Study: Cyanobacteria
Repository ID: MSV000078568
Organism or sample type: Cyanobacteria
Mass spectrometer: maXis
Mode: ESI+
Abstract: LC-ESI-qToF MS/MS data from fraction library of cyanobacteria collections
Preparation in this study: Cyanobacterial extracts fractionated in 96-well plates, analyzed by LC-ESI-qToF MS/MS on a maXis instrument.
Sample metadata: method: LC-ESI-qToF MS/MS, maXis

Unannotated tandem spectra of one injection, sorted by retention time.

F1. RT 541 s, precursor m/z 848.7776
strong (>30%): 685.3524 807.4656 767.4360 686.3561 604.3130 768.4364 383.1268 329.1172 373.1061 185.0407 517.2756
medium (5-30%): 833.4800 496.3155 846.5065 543.2872 633.4466 575.2814 687.3648 615.3159 181.0436 360.0924 120.0895 169.1003 544.2889 671.3749 447.1872 520.2283 315.1023

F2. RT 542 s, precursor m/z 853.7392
strong (>30%): 851.4894 685.3552
medium (5-30%): 727.3979 807.4600 686.3602 767.4297 517.2725 543.2946 836.4961 835.4990 808.4681 533.2714 383.1302 687.3613 727.4460 519.2756 259.2382 565.3010 551.2873 544.2968 549.2184 561.2775 329.1172 465.2109 737.4379 401.1371 834.4879 159.1171

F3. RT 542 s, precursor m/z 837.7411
strong (>30%): 835.4974 535.2878 519.2824 359.2626 675.4797 517.2692 559.2942 544.2959 333.2565 173.0808 626.2679 306.1801 430.9260 543.3447 120.0897
medium (5-30%): 467.2924 564.8375 429.2629 518.2883 548.1324 604.3638 294.1461 335.2755 561.3328 807.4713 148.1220 174.0499 283.2031

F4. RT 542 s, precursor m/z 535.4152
strong (>30%): 447.2147 507.2782 434.2394 435.2502 517.2642 439.2642 507.3391 509.2721 271.8210 436.2583 311.2740 506.2326 434.1579 448.2232 513.2588 508.2762 346.2726 447.2782
medium (5-30%): 355.0510 264.9366 533.3843 437.2688 449.2287 431.2854 454.9698 464.2435 192.8885 532.2610

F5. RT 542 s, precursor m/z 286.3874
strong (>30%): 284.2941
medium (5-30%): 102.0890 186.1867 233.1286 186.1013 145.0552

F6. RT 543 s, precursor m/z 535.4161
strong (>30%): 507.2689 433.2057 435.2540 447.2170 508.2809 434.2477 419.1821 461.2229 226.9528 533.2507 436.2532 463.2822 506.2213
medium (5-30%): 417.2197 462.2414 511.2498 509.2880 448.2045 167.0342 202.1129 298.3239 515.2980 265.9658 489.7899 406.2019 435.2072 307.1102 448.2625

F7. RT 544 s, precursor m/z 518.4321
strong (>30%): 226.9489 244.0611 105.0719 516.1972 447.7282 457.2515 395.2247 485.3002 516.8258 173.1270 426.2398 395.1575 364.1630 477.3184 505.2612 239.1458 332.1710 246.0739 273.2201 515.3102 169.0280 476.2686 245.0622 421.3593 451.2169 468.1054 516.3245 161.0556

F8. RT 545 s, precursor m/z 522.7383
strong (>30%): 520.2859 209.1231 264.2683 250.2603 443.2390 271.1193 480.7782 258.9051 488.3073 188.1536 246.0695 257.2237 464.2605 344.8669 219.0769 504.2989 176.1246 172.0971 298.9327 505.3286 520.5511 476.4599 520.5859 268.1721 506.4967

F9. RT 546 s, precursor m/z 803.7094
strong (>30%): 757.4512 495.2885 801.4796 758.4459 675.4046 676.3942
medium (5-30%): 421.1798 519.2904 731.4270 635.3820 567.3126 294.9485 799.4846 732.4477 645.4591 496.3163 285.1452 647.3595 786.4933 432.9315 675.3641 798.9839 618.8504 627.4367 707.4942 221.2291 353.1525 382.1699

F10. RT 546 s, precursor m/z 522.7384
strong (>30%): 520.5755 264.2697 270.3172 147.0028 250.2550 207.0307 161.1314 489.4776 376.2454 341.1853 453.1889 504.3182 519.3533 437.2354 490.7330 229.1897 387.1612 515.7772 519.2717 267.0914 506.4929

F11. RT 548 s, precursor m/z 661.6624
strong (>30%): 495.2626 439.3679 659.2393 411.2058 333.2415 514.3767 185.0981 380.0370 245.1337 412.1829 158.9664 206.1239 459.2745 497.2867 658.4391 644.4377 189.1181 247.1957 497.4243 563.7733 569.6849 311.2455 608.4005 607.3997

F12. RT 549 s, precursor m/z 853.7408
strong (>30%): 519.2906 767.4333 686.3860 685.3967 835.5006 808.4609 257.2206 788.4930 605.3228 765.4138 243.0863 226.9481 423.2036 481.2201 359.2550 366.9365 376.1721 726.4195 210.9543 315.1020 766.4189 851.5112 853.7334 743.4322 129.9891 769.4447 273.2169 329.1103

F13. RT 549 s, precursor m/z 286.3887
strong (>30%): 284.3311 284.1112 229.1867 265.1082 159.1221 162.1230 245.1215 137.0937 226.2142 199.1705 220.9274 217.1960 284.2890

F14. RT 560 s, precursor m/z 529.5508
strong (>30%): 166.0894 491.3289 466.2483 353.0333 336.9137 527.2842 271.1557 300.0143 445.2274 128.9590 274.0500 274.2345 394.6639 435.3449 519.2905 382.3104 454.8939 529.5473 226.9457 264.9207 397.2415 526.5296 526.2979

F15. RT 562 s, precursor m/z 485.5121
strong (>30%): 482.2620 173.0173 175.1543 230.9857 407.1615 483.3387 461.2647 295.7968 329.1647 231.1309 306.8213 383.9539 482.7964 318.8783 382.1352 203.0903 483.2993

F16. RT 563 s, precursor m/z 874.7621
strong (>30%): 856.5223 259.0759 857.5164 858.5176 535.3005 357.1542 741.8858 226.9493 829.5082 595.3491 204.9606 345.1632 803.5194 827.4843 173.0960 369.1512
medium (5-30%): 185.0390 422.2062 208.8704 303.1486 449.3221 559.3002 872.8875 437.2529 805.5230 825.5415 871.5732 158.9643

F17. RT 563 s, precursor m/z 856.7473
strong (>30%): 853.5233 854.5289 421.2307 415.1626 606.3378 787.4851 519.2902 273.2130 329.1207 290.0668 494.5697 578.3043 257.2296 809.4882 688.3629
medium (5-30%): 579.3107 151.1110 835.5172 156.0426 566.2963 687.3627 371.2262 591.3175 617.3397 810.4854 852.5298 175.0702 302.0728

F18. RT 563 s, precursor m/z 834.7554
strong (>30%): 831.5177 832.5381 519.2908 273.2186 520.2838 492.3104 765.5129 559.2999 832.4951 261.2191 335.2614 817.5319 371.2570 757.4492 704.8675
medium (5-30%): 183.1169 257.1891 545.3138 257.2210 533.2922 176.1249 129.0495 817.6992 249.1132 158.9655 165.0603 551.2747 830.4987

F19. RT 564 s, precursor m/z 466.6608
strong (>30%): 464.3133 242.2822 420.2134 463.2819 409.4376 113.1330 215.2582 270.3163 329.7104 228.0439 315.1516 166.0870 463.7789 332.9411 164.0801 418.2374 429.2389 464.6602 177.1563 298.9367 386.2443 273.2174 312.8950 434.7766 165.0194 244.2816 326.8551 337.1550

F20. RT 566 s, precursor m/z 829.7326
strong (>30%): 783.4653 495.2905 784.4636 701.4149 785.4772 661.4115 311.2578 496.2903 315.0999 811.4915
medium (5-30%): 351.1967 466.5303 121.1016 383.1673 729.4372 301.0925 827.4929 581.3412 702.4203 387.1230 401.2815 663.3896 159.1175 757.4460 525.2818 535.2842 469.2138 741.4540

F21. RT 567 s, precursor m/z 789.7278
strong (>30%): 311.2570 535.2870 627.4611 571.4316 141.0713 609.4325 651.8686 117.0736 787.4930 473.3186 771.5068 517.8586 629.4813 396.4567 749.4667 495.3035 137.1009 135.1114 221.1318 229.1508 312.2616 494.5716 583.8877 631.5229 205.1571 339.3102 187.1480 770.3426

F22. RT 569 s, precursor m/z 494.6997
strong (>30%): 226.9510 242.2844 492.5487 270.3162 392.1690 205.1169 155.0756 492.3122 378.2008 174.0314 362.9344 455.2498 453.2862 335.2498 184.8844 201.1382 452.2362 488.1401 243.2869 151.0251 369.2766 410.7705 426.4064 309.3530 443.2765 478.3292 357.8909 356.9730

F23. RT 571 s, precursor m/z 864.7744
strong (>30%): 443.2766 520.3052 226.9446 572.2997 161.1311 274.2126 427.2856 362.9220 550.1644 592.3055 309.2266 423.2603 700.5294 728.1773 817.4973 425.2599 98.1035 186.1118 204.0948 435.1652 560.2947 273.2163 361.2787 566.9191 287.2317 838.8269 256.2095 580.2910

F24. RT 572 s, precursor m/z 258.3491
strong (>30%): 256.2602 256.2976 69.0371 240.1466 115.9671

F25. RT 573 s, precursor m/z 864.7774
strong (>30%): 273.2196 425.2888 846.5252 548.2979 560.2985 532.3105 576.3118 593.3219 147.1137
medium (5-30%): 578.3192 274.2253 574.3136 828.5032 161.1439 274.0692 557.3007 533.3054 558.3093 100.0844 573.3130 592.3235 163.1151 167.0393 849.5198 860.5413 622.3546 861.5048 318.2385

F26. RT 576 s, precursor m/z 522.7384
strong (>30%): 184.8898 520.3239 476.1904 268.2958 478.2333 501.7697 190.7993 386.8713 487.2878 518.3649 283.2699 296.1764 329.1570 155.1512 343.1285 353.3019 520.7914 248.1964 379.9091 520.5889 474.8453 441.2887 455.3148 320.8651

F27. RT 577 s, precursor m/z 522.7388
strong (>30%): 388.8520 309.3242 371.9878 461.2458 215.0483 490.2601 158.9435 214.1593 158.9711 161.0678 270.3018 395.1526 515.2200 265.9894 520.5777 457.2717 482.2351 519.3155 252.8772 457.2163 262.7057 324.1969 520.1502 141.0755 431.7718 495.2468 236.1636 331.1302

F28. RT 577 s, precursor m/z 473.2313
strong (>30%): 471.1037 172.1146
medium (5-30%): 116.0507 396.3322 174.1203 288.0350 441.7643 471.2831 403.2068 354.0795 173.1135 268.0230 153.0586 157.1050 226.9503 318.1988 397.1548 413.3018 415.1161 210.0991 335.1907 291.2617 452.2012 286.0325 311.2611
weak (<5%): 471.3149

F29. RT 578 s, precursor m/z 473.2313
strong (>30%): 471.1049 172.1149
medium (5-30%): 116.0510 117.0528 288.0328 471.1596 128.1402 123.1219 436.7523 430.2811 441.7607 463.3214 221.2199 400.3596 243.1717 270.0296 395.1602 462.2085 173.1145 471.4688 183.1944 315.1651 283.1758 297.2661 470.3008 174.1074 175.9554 268.9510

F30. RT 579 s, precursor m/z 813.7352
strong (>30%): 495.2916 496.2924 535.2953 213.8539 805.4808 537.2617 309.2476 559.2981
medium (5-30%): 200.9550 637.4705 810.6506 459.2188 107.9633 129.0559 311.2594 441.1629 557.2720 120.0938 244.1377 317.8941 675.2096 677.7921 294.9309 493.3496 151.1301 181.0970 269.8721 432.8853

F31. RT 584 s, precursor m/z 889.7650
strong (>30%): 463.2454 419.2527 481.2602 464.2501 572.3115 573.2802 273.2241 863.7957 530.2886 319.0869 886.5671 442.8694 274.2202 498.8936 437.2908
medium (5-30%): 172.1175 217.1545 887.5590 464.3109 823.9210 99.0834 179.0649 455.3110 480.5633 482.2591 530.5166 554.3162 566.9045

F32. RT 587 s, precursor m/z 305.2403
strong (>30%): 111.1166 177.0503 111.9508 303.0792 257.2209 232.9800 119.9525 289.2528 303.1485 197.9791 212.0050 303.1762

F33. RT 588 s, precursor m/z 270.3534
strong (>30%): 157.9794 133.9801 253.8931 221.1401 206.1125 172.8128 208.9647

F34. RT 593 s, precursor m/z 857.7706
strong (>30%): 855.5215 226.9471 543.2932 243.0835 430.9178 362.9251 537.2899 498.9064 373.1071 854.5343 242.9207 368.9516 494.5591 455.1913 615.3044 551.3558 838.5050 523.3238 841.5558 855.6376 204.0581 294.9483 486.3304
medium (5-30%): 357.1873 727.3997 146.1379 259.0779 419.2136

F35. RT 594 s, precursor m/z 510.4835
strong (>30%): 508.5441
medium (5-30%): 508.3341 507.3277 306.8903 507.8778 210.1223 308.8906 477.2800 471.1028 373.2170 507.7831 323.1696 308.2265 461.7547 226.9471 499.8495 508.8806 144.0811 472.0087 176.0978 499.3546 171.0827 276.1513 301.2759 309.9826 381.2671 374.8795 440.9494

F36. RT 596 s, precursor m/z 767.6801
strong (>30%): 489.2455 519.2900 226.9528 520.2993 158.9632 498.9071 229.1469 305.2097
medium (5-30%): 490.2584 467.2591 449.2668 337.0987 490.3439 350.2373 257.2422 306.2175 463.2438 465.2202 505.4033 97.0263 121.0966 336.2590 585.0164 291.2448 103.0379 183.1188 201.0756 319.1295

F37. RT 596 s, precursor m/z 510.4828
strong (>30%): 508.5429
medium (5-30%): 507.3256 508.4497 499.3513 473.1029 507.8666 502.7898 507.4900 455.7370 306.8922 507.2910 508.3258 122.0620 408.7918 424.1322 507.8044 133.0809 499.8501 226.9714 254.2796 312.3201 464.5156 292.9724 336.7955 375.0759 377.0477 500.3611 471.1060

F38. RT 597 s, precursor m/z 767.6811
strong (>30%): 489.2432 519.2902 520.2984
medium (5-30%): 498.8971 490.2458 226.9521 765.4894 765.5369 241.0726 243.0831 489.3052 313.2777 491.2505 229.1604 702.8525 305.2025 336.2619 255.1755 605.4101 566.8912 630.1069 376.3105 177.1639 600.4315 764.5345 189.1645 745.3630 183.0786

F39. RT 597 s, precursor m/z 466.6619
strong (>30%): 242.2818 463.7771 148.0733 162.0671 286.0359 464.2834 214.2479 181.0435 299.0734 158.9602 424.1778 173.0823 172.1099 398.2523 329.2389 464.7829 155.1040 184.8869 243.1562 265.9606 268.3021 330.2494
medium (5-30%): 389.2581 427.2939 226.9453 463.2786

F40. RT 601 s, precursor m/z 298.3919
strong (>30%): 186.8896 187.8947 257.2482 231.0127

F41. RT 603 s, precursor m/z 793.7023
strong (>30%): 517.2763 790.5107
medium (5-30%): 791.5311 518.2855 519.2952 790.5447 226.9476 495.2949 612.4769 235.1351 362.9213 494.5723 477.2162 473.3208 199.1509 158.9641 169.0877 288.1267 184.1224 295.9336 312.2719 320.8618 631.4513 447.9097 593.8199 105.0660 253.0571 535.4656

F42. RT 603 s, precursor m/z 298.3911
strong (>30%): 296.1527 252.2095 284.1885 161.0557 257.2533 286.2788 184.8881 215.0782 232.9069 220.9541 284.7792 235.8954 133.0905 256.2260

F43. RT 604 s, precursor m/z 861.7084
strong (>30%): 793.4880 794.4904
medium (5-30%): 859.5370 517.2770 226.9463 795.4933 815.4592 411.1384 494.5659 693.4243 858.5481 244.1012 149.0998 518.2838 849.5237 497.3280 692.3506 557.3075 859.6946 300.0731 495.2885 832.0317 439.2440 816.5446 666.4045 259.0688 298.0635 437.1405

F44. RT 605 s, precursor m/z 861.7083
strong (>30%): 793.4882 794.4886 859.5428 517.2763
medium (5-30%): 795.4938 815.4794 858.5262 226.9531 518.2661 490.2543 428.2579 783.7038 857.5369 297.1124 362.9267 772.4976 796.5259 255.2110 443.7715 491.2758 243.0886 597.3019 471.0899 791.1579 273.2205 259.0921 316.9589 456.8438

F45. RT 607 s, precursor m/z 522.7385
strong (>30%): 520.5825 361.6769 413.2590 485.7916 447.7542 503.3154 521.2010 481.3766 515.6647 453.2656 466.5318 259.1712 514.4636 519.5534 242.2888 501.7750 173.0592 272.9640 519.3286 520.3202 123.1200 411.1898 432.2698 388.8516 476.2086 172.1103 357.1465 457.6693

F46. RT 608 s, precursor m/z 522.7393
strong (>30%): 270.3145 520.5692 520.8250 185.8901 479.2145 488.3348 254.2905 517.0764 271.3200 341.1826 141.0196 173.1040 291.1887 252.8727 335.9872 413.2538 485.2839 492.2917
medium (5-30%): 389.8528 439.3070 203.9167 323.1821 486.2882 480.5266 521.1793 184.8850 318.8825 426.8804

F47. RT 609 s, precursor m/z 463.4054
strong (>30%): 461.3456 158.1252 243.1542
medium (5-30%): 130.1597 265.2224 213.0235 270.3114 397.2364 357.2374 385.2384 120.9878 421.2790 422.9756 187.1129 230.1130 394.2022 460.0997 235.0288 265.1057

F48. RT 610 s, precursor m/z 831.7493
strong (>30%): 785.4807 497.3069
medium (5-30%): 703.4341 569.3361 786.4893 313.2766 704.4122 677.4160 787.4893 639.5193 761.4837 499.3158 226.9476 638.3867 743.4793 498.2997 315.1006 814.4902 829.5015 663.3997 705.4103 744.4873 692.8450 745.2735 516.0225 301.0909 285.2164 341.1200

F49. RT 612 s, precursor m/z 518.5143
strong (>30%): 361.1899 473.3195 417.2632 474.3224 362.2077
medium (5-30%): 479.3461 305.1300 475.3198 158.9666 516.5169 418.2409 116.0531 515.2849 440.7041 173.0303 330.8417 515.3231 216.9205 264.2569 349.2039 383.2171 505.3020 243.9373 284.1617 311.9203 357.8008 515.4882 249.0632

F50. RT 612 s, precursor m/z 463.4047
strong (>30%): 460.0431 461.3397 393.2129 226.9507 461.2474 426.0822 302.1339 461.1576 270.3271 360.2855 276.2678
medium (5-30%): 120.9832 127.0320 243.9423 395.8345 453.2823 461.3884 444.3499 242.2949 261.1287 397.3443 393.2951

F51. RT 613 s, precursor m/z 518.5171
strong (>30%): 361.1906 473.3132 226.9494 305.1283 474.3137
medium (5-30%): 475.3184 362.1957 417.2497 477.3323 377.3068 318.8702 430.1817 459.7730 166.0914 484.8125 474.1436 337.8665 270.3091 291.2246 171.0047 472.7613 176.0635 265.2632 418.2555 477.2192 516.3546 158.9612 258.8565
